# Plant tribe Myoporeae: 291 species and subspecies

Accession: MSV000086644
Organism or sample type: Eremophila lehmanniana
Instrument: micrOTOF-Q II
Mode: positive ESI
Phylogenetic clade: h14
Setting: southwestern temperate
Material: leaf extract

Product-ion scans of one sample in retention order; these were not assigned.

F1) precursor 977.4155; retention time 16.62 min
S 50-100% | 313.1804 / 899.4230 / 900.4243 / 959.4370
M 10-50% | 163.0404 / 203.0690 / 314.1881 / 331.1878 / 373.1923 / 491.2025 / 761.4028 / 821.4020 / 822.3818 / 839.3979 / 840.3865 / 881.4144 / 882.4062 / 901.4275 / 917.4323 / 960.4559 / 961.4380
W 0-10% | 221.0731 / 473.1888 / 711.2786 / 719.3803 / 762.3810 / 841.4041 / 918.4101

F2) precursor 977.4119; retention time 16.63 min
S 50-100% | 313.1800 / 899.4124 / 959.4360
M 10-50% | 163.0406 / 221.0786 / 331.1855 / 373.1961 / 491.2135 / 761.3936 / 821.3930 / 839.3821 / 840.4005 / 881.3999 / 882.4036 / 900.4222 / 901.4396 / 917.4379 / 918.4082 / 960.4454 / 961.4648
W 0-10% | 203.0714 / 314.1740 / 332.1841 / 449.2444 / 551.2178 / 762.3826 / 822.3774 / 962.4360

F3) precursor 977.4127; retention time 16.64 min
S 50-100% | 313.1753 / 899.4088 / 959.4391
M 10-50% | 163.0398 / 221.0902 / 314.1820 / 331.1915 / 373.2153 / 391.2125 / 761.3691 / 821.3803 / 822.3983 / 839.3765 / 840.3948 / 881.4026 / 882.3942 / 900.4173 / 901.4006 / 917.4424 / 918.4214 / 960.4441 / 961.4341
W 0-10% | 491.2288 / 762.3817 / 821.4897 / 881.5419 / 901.5175 / 961.5817

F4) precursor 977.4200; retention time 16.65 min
S 50-100% | 313.1780 / 899.4067 / 900.4304 / 959.4371
M 10-50% | 163.0376 / 203.0692 / 221.0800 / 314.1812 / 314.2196 / 331.1891 / 373.2345 / 491.2360 / 761.3979 / 761.4552 / 821.3892 / 822.4056 / 839.4239 / 839.4610 / 881.3917 / 882.4073 / 900.6237 / 901.4318 / 901.5046 / 917.4009 / 917.4686 / 918.4182 / 960.4361 / 961.4493

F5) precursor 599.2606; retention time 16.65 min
S 50-100% | 163.0386
M 10-50% | 131.0509 / 177.0551
W 0-10% | 145.0304 / 164.0434 / 313.1920 / 335.2753 / 401.2219

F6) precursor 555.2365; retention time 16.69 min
S 50-100% | 105.0331 / 221.0799 / 313.1779 / 331.1866
M 10-50% | 147.0426 / 165.0564 / 203.0743 / 207.0665 / 222.0835 / 257.1151 / 314.1915 / 332.1897 / 373.2011 / 391.2124 / 459.2166 / 477.2232 / 478.2304 / 537.2482
W 0-10% | 219.0604 / 247.0840 / 275.1273 / 287.1926 / 313.3858 / 349.2202 / 374.1915 / 392.2502 / 519.2413 / 520.2383

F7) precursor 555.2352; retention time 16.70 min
S 50-100% | 105.0329 / 221.0803 / 313.1794 / 331.1903
M 10-50% | 147.0437 / 165.0552 / 203.0671 / 257.1204 / 314.1806 / 332.1912 / 373.2018 / 374.2045 / 391.2139 / 477.2262 / 478.2237 / 537.2379
W 0-10% | 149.0909 / 207.0639 / 219.0700 / 222.0856 / 235.0960 / 275.1248 / 287.2016 / 349.2002 / 355.1823 / 459.2097 / 519.2454 / 538.2479

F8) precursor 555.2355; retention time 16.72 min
S 50-100% | 105.0335 / 221.0806 / 313.1795 / 331.1910 / 373.1995
M 10-50% | 109.1022 / 147.0444 / 165.0540 / 203.0684 / 207.0663 / 222.0820 / 257.1144 / 314.1799 / 332.1911 / 374.2035 / 391.2125 / 477.2284 / 478.2339 / 519.2316 / 537.2421
W 0-10% | 106.0364 / 147.0828 / 149.0920 / 219.0651 / 229.0817 / 247.0966 / 275.1285 / 392.2065

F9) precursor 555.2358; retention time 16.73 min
S 50-100% | 105.0334 / 147.0441 / 221.0797 / 313.1795 / 331.1871
M 10-50% | 165.0538 / 203.0713 / 207.0659 / 222.0821 / 257.1144 / 314.1805 / 332.1902 / 373.2018 / 374.2011 / 391.2090 / 477.2251 / 478.2238 / 519.2305 / 537.2433
W 0-10% | 149.0940 / 233.0780 / 247.1075 / 275.1302 / 287.1983 / 349.1923 / 392.2130 / 459.2149 / 538.2524

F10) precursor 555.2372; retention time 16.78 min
S 50-100% | 221.0803 / 313.1775 / 331.1890
M 10-50% | 105.0343 / 147.0431 / 165.0530 / 203.0710 / 207.0669 / 247.0948 / 257.1147 / 314.1811 / 332.1912 / 373.1997 / 374.2019 / 391.2211 / 477.2258 / 478.2281 / 537.2463
W 0-10% | 106.0351 / 222.0843 / 243.1061 / 245.0776 / 275.1278 / 287.1926 / 295.1651 / 349.1998 / 459.2023 / 519.2413

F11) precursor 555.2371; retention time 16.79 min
S 50-100% | 105.0337 / 221.0798 / 313.1790 / 331.1898
M 10-50% | 147.0434 / 165.0563 / 203.0699 / 207.0653 / 222.0845 / 257.1128 / 314.1833 / 332.1928 / 373.1970 / 374.2002 / 391.2065 / 477.2240 / 478.2293 / 519.2323 / 537.2485
W 0-10% | 163.0719 / 219.0627 / 271.1776 / 275.1235 / 287.2040 / 349.1074 / 349.2018 / 459.2198 / 538.2424

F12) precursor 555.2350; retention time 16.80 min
S 50-100% | 221.0789 / 313.1768 / 331.1882
M 10-50% | 105.0336 / 147.0438 / 165.0525 / 203.0715 / 207.0636 / 247.0915 / 257.1144 / 314.1827 / 332.1926 / 373.1970 / 374.2027 / 391.2141 / 477.2252 / 519.2347
W 0-10% | 219.0672 / 222.0847 / 231.1291 / 245.0859 / 275.1272 / 295.1718 / 349.2046 / 355.1856 / 478.2350 / 520.2247 / 537.2490

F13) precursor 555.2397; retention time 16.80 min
S 50-100% | 105.0322 / 221.0808 / 313.1781 / 331.1886
M 10-50% | 147.0442 / 165.0548 / 203.0706 / 207.0628 / 257.1126 / 314.1820 / 332.1905 / 349.2003 / 373.1979 / 374.2037 / 391.2079 / 477.2255 / 478.2244 / 519.2339 / 537.2548
W 0-10% | 106.0366 / 109.1020 / 163.0770 / 222.0820 / 223.0910 / 247.0908 / 459.2074 / 478.2888 / 520.2159

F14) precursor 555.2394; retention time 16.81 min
S 50-100% | 105.0337 / 221.0791 / 313.1794 / 331.1896 / 477.2262
M 10-50% | 147.0428 / 165.0534 / 203.0706 / 207.0635 / 222.0829 / 257.1144 / 314.1877 / 332.1901 / 373.2025 / 391.2149 / 478.2369 / 519.2328 / 537.2368
W 0-10% | 163.0766 / 219.0699 / 235.0981 / 245.0813 / 245.1136 / 247.0942 / 275.1283 / 349.1994 / 374.2039 / 459.2129

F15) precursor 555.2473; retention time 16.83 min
S 50-100% | 105.0331 / 221.0815 / 313.1788 / 331.1884 / 477.2230
M 10-50% | 147.0437 / 165.0527 / 203.0690 / 207.0692 / 257.1188 / 314.1769 / 332.1941 / 373.1978 / 374.2031 / 391.2071 / 478.2247 / 537.2469
W 0-10% | 106.0353 / 163.0735 / 222.0925 / 245.0789 / 247.0941 / 349.1083 / 392.2157 / 459.2271 / 495.2221 / 519.2293 / 538.2580

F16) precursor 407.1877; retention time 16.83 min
S 50-100% | 389.1972
M 10-50% | 219.0627 / 329.1720 / 390.2012
W 0-10% | 201.0447 / 203.0714 / 221.0768 / 313.1762 / 313.2318 / 330.1821 / 331.1861 / 331.2371 / 347.1964 / 373.2212 / 391.1911

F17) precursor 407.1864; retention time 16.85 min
S 50-100% | 389.1922
M 10-50% | 219.0644 / 329.1734 / 390.1974
W 0-10% | 221.0768 / 313.1718 / 329.2259 / 331.1842

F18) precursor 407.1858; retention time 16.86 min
S 50-100% | 389.1950
M 10-50% | 219.0658 / 329.1738 / 390.2033
W 0-10% | 331.1900 / 391.2063

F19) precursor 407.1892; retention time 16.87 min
S 50-100% | 389.1960
M 10-50% | 219.0641 / 329.1703 / 390.1976
W 0-10% | 237.0712 / 331.1860

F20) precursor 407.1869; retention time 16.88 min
S 50-100% | 389.1961
M 10-50% | 219.0641 / 329.1730 / 390.1929
W 0-10% | 221.0794 / 237.0670 / 391.1997

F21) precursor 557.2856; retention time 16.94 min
S 50-100% | 221.0801 / 313.1784 / 331.1904 / 373.1969
M 10-50% | 105.0330 / 106.0345 / 147.0443 / 149.0944 / 165.0569 / 167.1063 / 203.0708 / 207.0656 / 222.0882 / 253.2140 / 257.1151 / 314.1855 / 332.1904 / 373.2541 / 374.2023 / 391.2062 / 477.2283 / 478.2400 / 519.2440 / 537.2412 / 538.2558
W 0-10% | 235.2089 / 375.2214 / 505.4158

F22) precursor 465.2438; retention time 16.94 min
S 50-100% | 147.0791 / 301.1782 / 389.2297
M 10-50% | 91.0539 / 105.0638 / 109.0968 / 119.0854 / 148.0847 / 193.0837 / 217.0867 / 218.0993 / 221.0854 / 231.1015 / 232.1368 / 302.1834 / 319.1881
W 0-10% | 67.0520 / 79.0495 / 107.0839 / 145.0595 / 165.0580 / 165.0900 / 205.0909 / 215.0720 / 227.0974 / 283.1693 / 387.1992 / 390.2325

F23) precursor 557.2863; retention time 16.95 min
S 50-100% | 105.0323 / 221.0807 / 313.1770 / 331.1903
M 10-50% | 106.0363 / 147.0437 / 147.0797 / 149.0973 / 165.0548 / 167.1042 / 203.0675 / 222.0822 / 235.2093 / 245.0904 / 247.0833 / 257.1197 / 314.1788 / 332.1916 / 333.1894 / 373.2028 / 374.2108 / 391.2091 / 392.2094 / 460.2226 / 477.2220 / 478.2337 / 479.2611 / 505.4098

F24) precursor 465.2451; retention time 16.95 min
S 50-100% | 147.0796 / 301.1794
M 10-50% | 91.0518 / 109.1042 / 119.0848 / 193.0850 / 217.0846 / 221.0859 / 231.1040 / 302.1862 / 303.1878 / 319.1830 / 331.1913 / 387.1805 / 389.2267 / 465.2485
W 0-10% | 117.0742 / 148.0833 / 173.0713 / 205.0859 / 219.0882 / 241.1170 / 304.2440 / 327.1570 / 331.0643 / 343.0746 / 390.2602 / 447.2576

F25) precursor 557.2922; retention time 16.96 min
S 50-100% | 105.0322 / 147.0440 / 149.0961 / 221.0801 / 313.1794 / 331.1888
M 10-50% | 106.0394 / 147.0795 / 165.0547 / 167.1066 / 203.0706 / 207.0633 / 222.0879 / 235.2035 / 247.1002 / 257.1138 / 287.1952 / 314.1744 / 332.1982 / 349.1940 / 373.2002 / 374.2015 / 391.2137 / 477.2233 / 477.2929 / 478.2242 / 479.2725 / 537.2423

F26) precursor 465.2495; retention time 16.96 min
S 50-100% | 147.0791 / 301.1792
M 10-50% | 91.0547 / 109.0971 / 119.0843 / 193.0843 / 217.0866 / 221.0835 / 231.0999 / 283.1631 / 302.1768 / 303.1986 / 313.1786 / 387.1758 / 389.2299 / 390.2276
W 0-10% | 95.0879 / 145.0683 / 199.0687 / 203.0709 / 305.2357 / 317.1723 / 319.1830 / 327.1545 / 343.0761 / 345.1763 / 369.1591 / 388.2650

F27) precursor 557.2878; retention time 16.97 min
S 50-100% | 105.0341 / 147.0781 / 149.0950 / 221.0806 / 313.1805 / 331.1913
M 10-50% | 91.0500 / 119.0868 / 147.0432 / 148.0830 / 150.0976 / 165.0532 / 203.0667 / 207.0686 / 222.0850 / 235.0971 / 257.1133 / 314.1796 / 332.1903 / 349.2019 / 373.2010 / 374.2002 / 391.2116 / 392.2182 / 477.2155 / 478.2342 / 479.2627 / 539.2925

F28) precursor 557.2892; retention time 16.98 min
S 50-100% | 147.0803 / 149.0939 / 221.0805 / 313.1785 / 331.1914
M 10-50% | 91.0533 / 105.0351 / 107.0831 / 119.0858 / 147.0434 / 148.0849 / 150.0968 / 165.0526 / 167.1079 / 203.0682 / 207.0635 / 222.0829 / 314.1795 / 332.1905 / 373.2031 / 374.2024 / 391.2098 / 392.2086 / 477.2267 / 478.2236 / 479.2847 / 520.2416 / 537.2495

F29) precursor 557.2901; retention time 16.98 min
S 50-100% | 147.0800 / 149.0964 / 221.0820 / 313.1776 / 331.1897
M 10-50% | 91.0536 / 105.0353 / 119.0855 / 147.0439 / 148.0843 / 165.0558 / 167.1072 / 203.0689 / 222.0867 / 287.1974 / 314.1804 / 332.1940 / 373.2011 / 374.1991 / 391.2121 / 392.2184 / 477.2205 / 478.2220 / 479.2619 / 539.2895
W 0-10% | 106.0406 / 109.0978 / 207.0614

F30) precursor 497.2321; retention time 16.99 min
S 50-100% | 105.0336
M 10-50% | 297.1804 / 315.1980 / 357.1988
W 0-10% | 77.0379 / 104.1047 / 106.0362 / 184.0837 / 205.0813 / 227.1400 / 229.1253 / 241.1286 / 241.1763 / 243.1320 / 256.1591 / 298.1886 / 357.2559 / 375.2087 / 461.2633

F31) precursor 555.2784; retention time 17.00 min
S 50-100% | 147.0801
M 10-50% | 91.0549 / 105.0336 / 119.0853 / 147.0420 / 148.0847 / 149.0963 / 165.0556 / 221.0807 / 313.1791 / 331.1871 / 332.1909 / 373.1971 / 477.2289
W 0-10% | 107.0493 / 120.0879 / 167.1044 / 203.0708 / 207.0625 / 222.0841 / 257.1168 / 314.1792 / 391.2125 / 478.2291 / 479.2761 / 519.2311

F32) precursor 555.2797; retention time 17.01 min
S 50-100% | 147.0803
M 10-50% | 91.0535 / 105.0330 / 119.0849 / 148.0831 / 149.0946 / 221.0793 / 313.1815 / 331.1885 / 332.1936 / 373.2004 / 477.2278
W 0-10% | 107.0487 / 147.0453 / 165.0540 / 167.1025 / 203.0671 / 207.0641 / 314.1770 / 391.2068 / 478.2281

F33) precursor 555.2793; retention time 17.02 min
S 50-100% | 147.0800
M 10-50% | 91.0540 / 105.0339 / 119.0843 / 149.0967 / 221.0802 / 313.1838 / 331.1884 / 373.2007
W 0-10% | 107.0488 / 147.0440 / 148.0816 / 165.0542 / 314.1764 / 374.2022 / 391.2064 / 477.2296

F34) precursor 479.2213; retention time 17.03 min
S 50-100% | 105.0332
M 10-50% | 77.0416 / 297.1836 / 327.1690 / 387.1798
W 0-10% | 215.1311 / 227.1439 / 241.1119 / 253.1550 / 298.1850 / 315.1929 / 377.1656

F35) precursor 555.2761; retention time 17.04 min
S 50-100% | 147.0803
M 10-50% | 91.0541 / 105.0334 / 119.0856 / 148.0810 / 149.0953 / 221.0819 / 313.1776 / 331.1893 / 477.2232
W 0-10% | 147.0430 / 165.0556 / 203.0682 / 257.1183 / 314.1866 / 332.1921 / 373.2030 / 391.2131

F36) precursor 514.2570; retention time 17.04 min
S 50-100% | 105.0346
M 10-50% | 241.1563 / 297.1839 / 315.1951 / 357.2056 / 375.2077
W 0-10% | 105.0858 / 106.0368 / 186.1390 / 215.1091 / 240.1539 / 243.1330 / 255.1497 / 269.1802 / 309.1057 / 357.3539 / 358.2079 / 437.2155 / 479.2441 / 480.2630 / 497.2668

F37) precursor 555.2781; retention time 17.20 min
S 50-100% | 147.0806
M 10-50% | 91.0542 / 105.0327 / 119.0855 / 148.0818 / 221.0785 / 313.1753 / 331.1889 / 477.2198
W 0-10% | 147.0431 / 165.0564 / 332.1902 / 373.1935 / 374.2012 / 391.2011 / 537.2434

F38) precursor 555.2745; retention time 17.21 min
S 50-100% | 147.0800
M 10-50% | 91.0542 / 119.0853 / 148.0849 / 331.1883
W 0-10% | 105.0330 / 221.0840 / 313.1806 / 332.1909 / 373.1986 / 477.2253

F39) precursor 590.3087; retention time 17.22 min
S 50-100% | 147.0782
M 10-50% | 91.0534 / 119.0836
W 0-10% | 107.0473 / 120.0829 / 148.0832 / 275.1258 / 373.2074 / 557.3449

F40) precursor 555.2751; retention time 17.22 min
S 50-100% | 147.0805
M 10-50% | 91.0548 / 119.0851
W 0-10% | 107.0493 / 129.0684 / 148.0835 / 221.0830 / 313.1785 / 331.1843 / 373.1976

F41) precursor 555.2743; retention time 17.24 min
S 50-100% | 147.0802
M 10-50% | 91.0543 / 119.0852 / 148.0832
W 0-10% | 221.0799

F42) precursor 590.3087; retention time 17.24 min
S 50-100% | 147.0804
M 10-50% | 91.0539 / 119.0838 / 148.0818
W 0-10% | 149.0976

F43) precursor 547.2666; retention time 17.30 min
S 50-100% | 97.0637
M 10-50% | 139.0759 / 141.0904 / 157.0853 / 221.0780 / 313.1769 / 331.1879 / 373.2022 / 452.2610 / 469.2651
W 0-10% | 98.0717 / 140.0762 / 178.1406 / 203.0641 / 207.0575 / 222.0821 / 235.1053 / 314.1788 / 323.1211 / 332.1921 / 391.2155 / 392.2009 / 399.1686 / 433.2268 / 451.2460 / 470.2389

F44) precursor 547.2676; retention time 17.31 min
S 50-100% | 97.0648
M 10-50% | 98.0679 / 139.0739 / 157.0858 / 221.0804 / 313.1755 / 331.1913 / 373.2029 / 451.2483 / 469.2575
W 0-10% | 68.9960 / 69.0733 / 140.0740 / 141.0933 / 158.0889 / 203.0706 / 222.0910 / 245.0820 / 257.1308 / 275.1388 / 287.1939 / 299.1382 / 314.1851 / 325.1289 / 332.1870 / 391.2065 / 452.2380 / 513.2682

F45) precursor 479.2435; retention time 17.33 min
S 50-100% | 221.0802 / 313.1779 / 331.1896 / 401.2300
M 10-50% | 71.0483 / 203.0689 / 207.0666 / 222.0824 / 257.1185 / 314.1799 / 332.1957 / 373.2049 / 374.1979 / 391.2155 / 402.2285
W 0-10% | 89.0606 / 201.0515 / 205.0831 / 217.0874 / 219.0650 / 231.0975 / 243.0972 / 247.0917 / 271.1699 / 276.1254 / 419.2345 / 461.2561 / 461.3087

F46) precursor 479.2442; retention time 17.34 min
S 50-100% | 221.0787 / 313.1783 / 331.1868 / 401.2317
M 10-50% | 71.0483 / 203.0689 / 207.0646 / 257.1211 / 314.1824 / 332.1943 / 373.1978 / 374.2045 / 391.2112 / 402.2382
W 0-10% | 69.0692 / 89.0584 / 189.0545 / 205.0872 / 222.0823 / 243.1089 / 247.0993 / 258.1263 / 275.1223 / 287.1971 / 313.2762 / 419.2483 / 461.2575 / 462.2669

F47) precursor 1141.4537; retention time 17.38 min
S 50-100% | 163.0382 / 553.2390 / 571.2474
M 10-50% | 373.1979 / 493.2139 / 554.2576 / 572.2542 / 715.3120 / 716.2796 / 733.2591 / 733.3832 / 985.4499 / 1045.4594 / 1046.4473 / 1063.4714 / 1082.4875 / 1105.4661 / 1106.4596 / 1107.4537 / 1123.4961 / 1124.4800 / 1125.4940
W 0-10% | 391.2017 / 734.3190 / 1046.6198 / 1064.4918 / 1081.5353 / 1124.6801

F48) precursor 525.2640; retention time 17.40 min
S 50-100% | 297.1834 / 357.2010
M 10-50% | 105.0694 / 131.0492 / 205.0864 / 227.1437 / 229.1140 / 241.1185 / 241.1547 / 255.1724 / 269.1869 / 298.1878 / 315.1974 / 316.1978 / 358.2112 / 375.2158
W 0-10% | 95.0866 / 133.0649 / 191.0677 / 199.1117 / 215.0980 / 233.1080 / 242.1654 / 259.1282 / 271.1958 / 279.1862 / 376.2148 / 429.2637

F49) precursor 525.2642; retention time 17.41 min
S 50-100% | 297.1847 / 357.2025
M 10-50% | 105.0705 / 131.0489 / 133.0643 / 205.0836 / 227.1407 / 241.1224 / 241.1547 / 255.1635 / 298.1855 / 315.1937 / 316.1948 / 358.2050 / 375.2200 / 376.2165
W 0-10% | 95.0847 / 191.0739 / 213.1225 / 229.1267 / 231.1042 / 242.1483 / 243.1363 / 245.1129 / 259.1247 / 269.1982 / 271.1997 / 448.2616

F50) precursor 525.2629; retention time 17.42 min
S 50-100% | 297.1835 / 357.2021
M 10-50% | 105.0692 / 133.0642 / 191.0683 / 205.0855 / 227.1421 / 241.1207 / 241.1567 / 255.1699 / 298.1844 / 315.1921 / 358.2081 / 375.2167
W 0-10% | 95.0876 / 106.0704 / 131.0510 / 189.0900 / 215.1047 / 229.1218 / 231.1012 / 255.1387 / 269.1884 / 271.2043 / 279.1742 / 287.1620 / 316.1996 / 376.2195

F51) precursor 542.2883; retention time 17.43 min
S 50-100% | 297.1838 / 357.2053 / 375.2201
M 10-50% | 105.0695 / 133.0651 / 191.0690 / 205.0849 / 229.1304 / 255.1253 / 255.1747 / 298.1878 / 315.1973 / 358.2033 / 376.2111 / 429.2389 / 447.2503 / 507.2746 / 508.2624 / 525.2831
W 0-10% | 111.1237 / 189.0856 / 206.0873 / 213.1254 / 227.1432 / 253.1484 / 297.2656 / 316.1978 / 508.3621
